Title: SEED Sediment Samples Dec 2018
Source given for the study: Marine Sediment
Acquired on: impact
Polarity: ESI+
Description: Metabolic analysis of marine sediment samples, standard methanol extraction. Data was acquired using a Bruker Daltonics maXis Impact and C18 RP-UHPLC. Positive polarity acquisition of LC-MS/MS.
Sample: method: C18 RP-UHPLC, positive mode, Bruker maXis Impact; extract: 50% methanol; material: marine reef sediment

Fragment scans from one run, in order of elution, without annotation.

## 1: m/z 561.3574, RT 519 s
m/z 561.3575:1000, 311.2910:24, 559.5162:20, 158.9625:14, 226.9521:13, 419.2254:8, 312.2957:7, 218.9184:6, 559.4264:6.

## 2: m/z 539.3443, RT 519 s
m/z 539.3442:1000, 200.9504:51, 311.2922:39, 256.2644:14, 312.2950:9, 133.0847:7, 283.2660:7.

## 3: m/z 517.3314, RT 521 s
m/z 517.3306:1000, 311.2911:31, 515.3897:6, 312.3002:6.

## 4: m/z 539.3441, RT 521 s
m/z 539.3448:1000, 200.9509:99, 311.2948:19, 256.2613:18, 158.9644:17, 336.9165:14, 226.9489:14, 128.9562:12, 537.2665:12.

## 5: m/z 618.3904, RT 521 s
m/z 618.3895:1000, 540.0009:602, 558.0097:190, 477.9859:163, 475.9923:134, 415.9692:119, 455.9846:119, 393.9688:108, 331.9536:80, 541.0092:62.

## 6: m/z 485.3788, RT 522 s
m/z 485.3784:1000, 311.2939:138, 158.9637:30, 184.8903:29, 228.2292:22, 90.9763:21, 312.2933:20.

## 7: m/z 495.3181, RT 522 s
m/z 495.3177:1000, 311.2937:26, 158.9617:24, 90.9758:21, 184.8865:16, 226.9469:11, 242.8430:9, 128.9523:9.

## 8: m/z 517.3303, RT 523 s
m/z 517.3300:1000, 184.8868:65, 128.9521:55.

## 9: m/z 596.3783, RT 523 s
m/z 596.3763:1000, 200.9519:94, 312.3287:23, 226.9525:21, 184.8878:21, 258.9113:20, 593.3542:15.

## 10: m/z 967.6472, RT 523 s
m/z 967.6461:1000, 226.9504:43, 430.9125:9, 294.9348:8, 965.5972:8, 944.8985:8, 158.9668:6, 218.9150:6, 352.9103:6, 311.2897:6.

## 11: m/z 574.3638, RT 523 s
m/z 574.3639:1000, 337.3043:19, 184.8930:9, 200.9525:8, 90.9737:7, 320.8671:6, 109.0988:5.

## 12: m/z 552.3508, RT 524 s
m/z 552.3505:1000, 550.6229:30, 337.3088:11, 338.3113:5.

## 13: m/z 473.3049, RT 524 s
m/z 473.3021:1000, 200.9501:482, 140.0703:139, 311.2924:136, 184.8892:133, 471.3297:130, 128.9534:123.

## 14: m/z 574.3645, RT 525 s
m/z 574.3636:1000, 184.8855:43, 242.8420:30, 200.9532:26.

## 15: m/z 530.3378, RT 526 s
m/z 530.3382:1000, 200.9495:26, 190.9222:7, 337.3099:7, 158.9624:7, 64.9765:6, 527.3315:6, 338.3084:6.

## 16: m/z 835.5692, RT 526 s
m/z 835.5680:1000, 833.5511:31, 226.9495:9.

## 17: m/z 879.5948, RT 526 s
m/z 879.5939:1000, 226.9476:39, 200.9503:35, 158.9628:26, 336.9244:22, 837.5281:13, 877.5621:11, 216.9135:10, 837.8416:10, 782.4476:9.

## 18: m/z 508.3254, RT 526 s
m/z 508.3241:1000, 337.3063:17, 184.8873:10.

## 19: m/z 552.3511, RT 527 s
m/z 550.6247:1000, 552.3481:494, 486.3153:147, 550.5841:138, 216.9173:124, 90.9766:117.

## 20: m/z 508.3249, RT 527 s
m/z 508.3230:1000, 184.8867:38, 128.9521:36, 505.3318:28.

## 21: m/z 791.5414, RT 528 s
m/z 791.5411:1000, 789.5274:31.

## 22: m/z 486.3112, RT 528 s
m/z 486.3114:1000, 158.9613:154, 216.9197:132, 226.9467:70, 228.2321:61.

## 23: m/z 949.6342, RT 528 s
m/z 949.6342:1000, 226.9502:9, 158.9631:7.

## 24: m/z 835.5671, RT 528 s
m/z 835.5694:1000, 226.9481:368, 158.9632:103, 362.9213:101, 200.9517:83, 833.0098:81, 833.5574:73, 368.8856:70, 832.5132:63, 798.0221:58.

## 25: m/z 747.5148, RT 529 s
m/z 747.5154:1000, 200.9508:10.

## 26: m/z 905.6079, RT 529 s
m/z 905.6073:1000, 226.9503:7.

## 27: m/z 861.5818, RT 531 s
m/z 861.5828:1000, 226.9505:9, 837.5112:8, 837.8461:8, 158.9611:7, 838.1820:7, 859.5588:6, 838.5240:6.

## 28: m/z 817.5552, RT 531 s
m/z 817.5561:1000, 226.9523:5.

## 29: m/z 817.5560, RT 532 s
m/z 817.5562:1000, 793.8210:15, 793.4922:14, 226.9496:11, 794.1550:10, 216.9200:7, 200.9472:7, 798.8239:6, 815.5440:5, 794.8095:5.

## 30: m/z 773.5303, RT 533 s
m/z 773.5303:1000.

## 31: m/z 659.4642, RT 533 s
m/z 659.4646:1000, 656.0697:54, 252.8747:50, 656.4032:50, 637.3973:40, 656.7329:40, 657.3742:36, 375.2009:35.

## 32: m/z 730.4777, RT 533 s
m/z 729.5046:1000, 730.5075:393.

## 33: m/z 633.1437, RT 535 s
m/z 633.1440:1000, 226.9478:335, 158.9600:92, 294.8609:92, 631.4003:64, 283.2646:45, 362.8457:38.

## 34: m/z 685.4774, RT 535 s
m/z 685.4769:1000, 216.9189:10, 226.9497:6, 280.8921:6, 218.9165:5.

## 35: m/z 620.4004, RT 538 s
m/z 539.9988:1000, 477.9829:347, 558.0093:264, 393.9654:217, 475.9878:195, 620.4037:166, 455.9828:149, 413.9701:138, 541.0039:128, 331.9461:126.

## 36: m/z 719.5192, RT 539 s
m/z 719.5182:1000, 686.4461:32, 310.9227:26, 226.9471:25, 695.7623:25, 696.0937:24, 686.9457:24, 242.9375:21, 695.4285:20, 378.9106:20.

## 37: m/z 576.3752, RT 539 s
m/z 576.3757:1000, 574.3593:236, 574.8618:222, 243.8467:23, 90.9752:21.

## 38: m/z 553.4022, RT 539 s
m/z 553.3995:1000, 550.6218:190, 551.6223:127, 216.9199:79, 90.9741:46, 226.9505:36, 158.9622:35, 298.3433:35, 80.9462:27.

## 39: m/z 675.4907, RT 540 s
m/z 675.4911:1000, 200.9488:201, 336.9243:44, 216.9193:25, 226.9458:22, 378.9095:13, 128.9512:13, 673.4741:11, 184.8877:11, 158.9617:11.

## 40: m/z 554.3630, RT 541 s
m/z 554.3643:1000, 552.3463:878, 552.8521:420, 551.6205:155, 216.9186:138, 226.9478:117, 158.9609:99, 90.9749:45, 184.8857:43.

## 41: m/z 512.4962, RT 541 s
m/z 256.2600:1000, 283.2587:816, 512.4949:810, 257.2645:162, 284.2636:157, 274.2705:104, 510.3358:104, 509.3783:95, 228.2331:94, 510.8433:74.

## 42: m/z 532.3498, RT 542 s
m/z 532.3506:1000, 530.3370:693, 200.9487:211, 530.8323:195, 256.2633:122, 90.9746:84, 64.9768:78, 226.9477:75, 158.9642:69, 216.9191:47.

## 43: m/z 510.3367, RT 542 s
m/z 256.2599:1000, 283.2596:771, 510.3363:662, 257.2657:118, 284.2651:103, 274.2718:91, 311.2906:62, 102.0879:32, 228.2293:31, 184.8860:28.

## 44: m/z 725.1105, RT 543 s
m/z 725.1097:1000, 625.6963:135, 625.3619:118, 626.0287:100, 226.9471:77, 252.8738:39, 200.9476:38, 685.4216:34, 320.8585:32, 497.3353:30.

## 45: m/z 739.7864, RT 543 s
m/z 739.7864:1000, 200.9500:136, 216.9193:81, 640.0298:73, 695.7617:64, 695.4263:61, 640.7042:60, 336.9202:57, 640.3684:56, 226.9477:46.

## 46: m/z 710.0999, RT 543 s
m/z 710.0995:1000, 708.4595:197, 707.4492:116, 200.9486:114, 611.0193:107, 174.9525:53, 611.3654:51, 226.9475:48, 610.6857:47, 707.9641:39.

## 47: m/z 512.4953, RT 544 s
m/z 256.2598:1000, 512.4956:841, 283.2584:837, 257.2630:194, 284.2639:155, 510.3359:97, 510.8374:77, 311.2900:66, 228.2266:64, 274.2702:51.

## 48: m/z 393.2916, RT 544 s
m/z 393.2913:1000, 149.0203:828, 281.1697:89, 150.0248:36, 121.0266:35.

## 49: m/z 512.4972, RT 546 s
m/z 256.2591:1000, 512.4960:864, 283.2598:814, 284.2622:212, 257.2606:190, 311.2904:106, 274.2682:105, 228.2297:81, 285.2664:38, 184.8818:37.

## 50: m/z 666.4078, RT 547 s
m/z 666.4070:1000, 663.4160:442, 664.4286:348, 200.9487:217, 663.9234:189, 226.9480:122, 497.3318:80, 311.2852:73, 585.3796:68, 190.9186:57.

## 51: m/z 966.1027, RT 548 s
m/z 966.1049:1000, 226.9482:123, 899.5718:59, 816.4872:49, 900.0590:38, 158.9604:37, 900.5700:34, 816.9777:32, 556.8648:30, 307.2571:26.

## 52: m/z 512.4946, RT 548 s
m/z 256.2592:1000, 283.2579:921, 512.4958:919, 284.2606:212, 228.2300:196, 257.2608:158, 311.2912:71, 274.2716:69, 184.8884:58, 88.0743:47.

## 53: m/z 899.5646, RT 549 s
m/z 899.5643:1000, 226.9481:58, 750.4503:47, 750.9426:41, 200.9504:25, 158.9604:24, 307.2550:21, 352.8981:20, 420.8799:19, 199.1669:18.

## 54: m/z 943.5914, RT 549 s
m/z 943.5884:1000, 226.9467:88, 877.5596:67, 878.0556:54, 794.4652:45, 200.9490:37, 878.5493:35, 336.9208:34, 794.9583:28, 90.9751:23.

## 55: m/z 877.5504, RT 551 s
m/z 877.5496:1000, 226.9457:63, 728.4314:63, 728.9279:63, 336.9187:37, 158.9622:34, 200.9451:31, 216.9193:28, 307.2572:24, 729.4382:23.

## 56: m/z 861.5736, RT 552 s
m/z 861.5733:1000, 226.9456:60, 833.5211:45, 834.0325:33, 158.9605:23, 790.0007:18, 200.9474:18, 859.5364:16, 336.9183:12, 858.0441:11.

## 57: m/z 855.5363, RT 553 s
m/z 855.5381:1000, 378.9076:123, 310.9208:116, 706.9180:111, 446.8966:80, 706.4125:74, 819.0210:73, 226.9475:70, 158.9601:67, 200.9498:58.

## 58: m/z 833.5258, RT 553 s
m/z 833.5233:1000, 226.9466:173, 684.4053:109, 684.9069:66, 158.9603:43, 362.9187:42, 216.9188:42, 307.2592:37, 90.9750:37, 797.0093:32.

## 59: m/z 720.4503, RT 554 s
m/z 720.4487:1000, 718.7675:459, 200.9473:75, 310.9209:74, 174.9505:56, 226.9478:56, 310.8281:44, 378.9078:43, 227.1947:35, 683.9182:34.

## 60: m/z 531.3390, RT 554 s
m/z 531.3388:1000, 200.9480:254, 158.9603:95, 90.9732:59, 226.9462:53.

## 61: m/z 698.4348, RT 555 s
m/z 698.4354:1000, 226.9459:137, 674.7432:33, 227.1959:29, 90.9754:23, 675.0717:21, 362.9189:20, 200.9485:17, 158.9605:14, 174.9472:13.

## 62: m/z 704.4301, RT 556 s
m/z 226.9474:1000, 704.4283:626, 158.9594:292, 362.9144:247, 200.9471:184, 676.4217:148, 701.4498:121, 227.9494:107, 90.9741:105, 294.8593:91.

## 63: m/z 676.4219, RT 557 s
m/z 676.4222:1000, 674.7405:118, 200.9476:92, 336.9212:28, 227.1956:26, 656.4045:20, 226.9462:17, 656.0654:11, 158.9599:10, 404.8998:9.

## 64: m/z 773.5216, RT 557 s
m/z 773.5212:1000, 226.9466:158, 362.9168:42, 200.9501:33, 158.9600:24, 430.9019:24, 336.9173:23, 742.4600:18, 368.8734:16, 742.9757:13.

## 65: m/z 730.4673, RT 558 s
m/z 730.4773:1000, 704.7581:154, 226.9451:146, 200.9498:124, 704.4280:124, 320.8576:105, 252.8720:96, 388.8476:65, 705.0901:63, 158.9584:62.

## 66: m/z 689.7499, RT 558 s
m/z 654.4083:1000, 654.9126:768, 689.7534:321, 655.4085:269, 226.9480:251, 686.9438:217, 687.4459:214, 686.4463:199, 216.9170:163, 158.9598:86.

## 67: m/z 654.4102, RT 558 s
m/z 654.4099:1000, 227.1958:20, 200.9478:9, 226.9459:8, 216.9190:7.

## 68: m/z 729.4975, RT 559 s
m/z 729.4977:1000, 704.4283:15, 320.8575:14, 226.9476:12, 200.9461:9, 704.0854:8, 388.8421:7, 158.9626:7, 216.9160:7.

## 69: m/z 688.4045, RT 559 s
m/z 654.4101:1000, 654.9118:951, 686.4434:731, 655.4116:395, 226.9458:284, 216.9188:144, 685.4230:143, 655.9102:117, 352.8918:104, 158.9593:81.

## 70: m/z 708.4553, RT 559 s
m/z 708.4550:1000, 200.9483:221, 226.9459:134, 689.7487:120, 336.9207:96, 227.1960:91, 704.7695:91, 232.9068:90, 174.9524:82, 368.8737:76.

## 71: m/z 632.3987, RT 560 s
m/z 632.3985:1000, 227.1962:20, 226.9469:17, 612.0412:9, 612.3807:8.

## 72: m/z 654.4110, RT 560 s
m/z 654.4094:1000, 200.9456:190, 226.9488:150, 216.9250:78, 630.7289:72, 227.1927:54, 90.9735:54, 651.9160:53, 631.3990:50, 184.8810:48.

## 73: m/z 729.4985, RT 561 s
m/z 729.4980:1000, 320.8570:500, 226.9470:430, 632.4001:254, 727.4641:196, 200.9488:175, 685.4261:142, 704.4218:141, 698.4398:136, 632.9043:130.

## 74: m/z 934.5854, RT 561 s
m/z 934.5826:1000, 226.9487:172, 158.9588:74, 388.8410:61, 200.9458:60, 320.8556:42, 524.8210:40, 456.8331:39, 931.6020:37, 863.5611:36.

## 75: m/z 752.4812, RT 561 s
m/z 752.4819:1000, 226.9470:265, 216.9192:226, 749.4904:98, 218.9131:97, 158.9613:88, 749.9861:70, 307.2609:55, 750.4761:54, 686.9495:53.

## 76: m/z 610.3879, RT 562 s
m/z 610.3877:1000, 200.9489:35, 227.1960:22.

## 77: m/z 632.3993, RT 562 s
m/z 632.4003:1000, 226.9476:196, 158.9605:68, 90.9739:44, 294.8583:37, 226.8731:35, 630.7158:34, 227.1992:32, 184.8860:24, 362.9234:20.

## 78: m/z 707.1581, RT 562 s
m/z 707.1562:1000, 200.9488:32, 610.3870:29, 610.8986:22, 158.9610:18, 676.4272:16, 368.8794:16, 226.9491:12, 676.9158:11, 336.9253:11.

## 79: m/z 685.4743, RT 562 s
m/z 685.4752:1000, 216.9207:68, 226.9491:57, 158.9615:48, 218.9147:31, 355.0668:24, 200.9500:24, 660.3997:22, 371.1026:20, 184.8862:18.

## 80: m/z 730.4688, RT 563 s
m/z 730.4713:1000, 320.8584:268, 226.9498:168, 252.8714:105, 200.9484:93, 728.9656:81, 456.8463:77, 388.8488:73, 336.9200:69, 727.4879:66.

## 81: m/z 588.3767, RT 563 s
m/z 588.3763:1000, 227.1973:15.

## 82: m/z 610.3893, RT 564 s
m/z 610.3903:1000, 200.9496:235, 336.9191:27, 226.9471:21, 227.1991:12, 184.8883:11, 64.9739:10, 90.9762:10, 568.6932:9, 202.9542:8.

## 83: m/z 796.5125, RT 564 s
m/z 796.5128:1000, 226.9482:95, 647.3908:70, 647.8884:54, 216.9204:35, 200.9490:33, 648.3951:32, 307.2619:26, 541.3678:26, 588.8719:23.

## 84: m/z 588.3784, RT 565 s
m/z 588.3781:1000, 227.1974:24, 252.8750:6.

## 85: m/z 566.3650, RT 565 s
m/z 566.3645:1000, 227.1972:10, 226.9477:10, 158.9608:5.

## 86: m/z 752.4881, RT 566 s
m/z 752.4888:1000, 603.3680:155, 603.8667:113, 226.9499:58, 216.9198:32, 604.3621:25, 307.2584:18, 604.8729:17, 158.9617:15, 566.8596:12.

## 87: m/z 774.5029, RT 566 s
m/z 774.5012:1000, 226.9491:181, 200.9497:52, 708.9643:38, 453.3195:34, 362.9259:32, 336.9228:26, 310.9251:23, 158.9618:22, 566.8676:21.

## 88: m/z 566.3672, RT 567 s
m/z 566.3666:1000, 226.9488:16, 227.1988:10, 158.9638:8.

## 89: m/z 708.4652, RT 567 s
m/z 708.4649:1000, 559.3417:184, 559.8431:101, 560.3431:47, 200.9507:21, 307.2600:15, 226.9484:11, 321.2387:11, 336.9211:10, 560.8427:8.

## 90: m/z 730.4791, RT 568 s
m/z 730.4766:1000, 581.3518:60, 158.9624:38, 226.9495:34, 320.8637:31, 252.8746:31, 200.9492:28, 388.8469:23, 453.3291:20, 581.8562:19.

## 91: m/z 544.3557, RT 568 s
m/z 544.3553:1000, 227.1996:6.

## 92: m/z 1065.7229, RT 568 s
m/z 1065.7214:1000, 226.9488:10, 227.1986:8.

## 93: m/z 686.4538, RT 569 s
m/z 686.4551:1000, 537.3295:174, 537.8314:124, 538.3319:54, 218.9205:25, 226.9503:24, 200.9528:20, 216.9252:14, 538.8289:8, 629.3967:7.

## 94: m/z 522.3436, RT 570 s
m/z 522.3422:1000, 184.8867:11, 252.8720:9, 227.1964:8.

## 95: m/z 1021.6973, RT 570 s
m/z 1021.6973:1000, 227.2001:5.

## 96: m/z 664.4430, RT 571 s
m/z 664.4413:1000, 226.9495:94, 200.9543:80, 497.3489:67, 158.9618:45, 90.9755:44, 515.3267:36, 495.2684:33, 128.9557:26, 216.9224:24.

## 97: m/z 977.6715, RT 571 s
m/z 977.6713:1000.

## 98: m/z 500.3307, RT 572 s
m/z 500.3301:1000, 158.9632:349, 226.9505:243, 90.9760:125, 184.8871:124, 252.8747:79, 185.8880:18, 320.8635:15.

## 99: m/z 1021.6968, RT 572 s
m/z 1021.6982:1000, 226.9513:260, 158.9624:132, 977.6682:74, 352.8967:52, 378.9155:52, 216.9273:51, 200.9503:48, 978.6743:36, 310.9354:36.

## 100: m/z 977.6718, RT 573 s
m/z 977.6711:1000, 226.9492:7.
